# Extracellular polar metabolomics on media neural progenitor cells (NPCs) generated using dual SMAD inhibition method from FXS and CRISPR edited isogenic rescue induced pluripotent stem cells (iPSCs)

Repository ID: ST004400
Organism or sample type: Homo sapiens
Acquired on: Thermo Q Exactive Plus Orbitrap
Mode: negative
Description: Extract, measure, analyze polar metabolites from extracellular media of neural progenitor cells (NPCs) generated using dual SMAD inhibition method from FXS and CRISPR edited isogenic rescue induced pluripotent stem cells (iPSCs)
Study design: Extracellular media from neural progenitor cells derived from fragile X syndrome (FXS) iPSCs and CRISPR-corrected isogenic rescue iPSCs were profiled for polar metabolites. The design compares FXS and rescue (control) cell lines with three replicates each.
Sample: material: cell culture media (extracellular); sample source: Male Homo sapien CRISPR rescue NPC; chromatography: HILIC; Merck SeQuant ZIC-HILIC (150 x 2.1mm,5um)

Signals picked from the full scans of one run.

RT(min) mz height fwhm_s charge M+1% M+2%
4.49 100.003 1.2e5 9 - - -
4.49 94.040 1.1e5 9 - - -
4.49 170.046 1.1e5 26 - - -
4.49 172.051 1.1e5 27 - - -
4.49 172.070 1.1e5 14 - - -
4.49 99.044 1.1e5 123 - - -
4.49 144.019 1.0e5 6 - - -
4.49 123.030 9.6e4 7 - - -
4.49 92.032 9.5e4 7 - - -
4.49 96.044 9.3e4 16 - - -
4.49 84.027 8.9e4 7 - - -
4.49 213.078 8.8e4 19 - - -
4.49 207.088 7.9e4 6 - - -
4.49 179.034 7.9e4 30 - - -
4.49 192.052 7.5e4 16 - - -
4.49 187.098 7.4e4 17 - - -
4.49 392.069 4.8e5 19 1 18 -
4.49 452.036 7.9e4 20 1 24 12
4.51 470.047 2.6e5 19 1 23 -
4.51 254.016 7.3e4 14 - - -
4.54 106.980 6.2e5 100 - - -
4.54 146.081 2.3e5 20 - - -
4.54 243.081 1.8e5 17 - - -
4.54 152.038 6.8e4 7 - - -
4.56 514.285 1.6e5 4 - - -
4.56 152.034 1.2e5 33 - - -
4.56 108.032 1.1e5 11 - - -
4.56 117.927 9.7e4 13 - - -
4.56 154.086 8.7e4 47 - - -
4.56 111.044 8.5e4 11 - - -
4.56 215.057 7.5e4 13 - - -
4.56 189.089 7.4e4 6 - - -
4.56 216.052 6.4e4 7 - - -
4.56 139.974 6.3e4 6 - - -
4.59 150.055 8.6e4 20 - - -
4.59 131.043 8.5e4 7 - - -
4.59 149.994 8.1e4 7 - - -
4.59 236.093 6.6e4 19 - - -
4.61 144.102 1.2e5 14 - - -
4.61 334.897 9.6e4 9 - - -
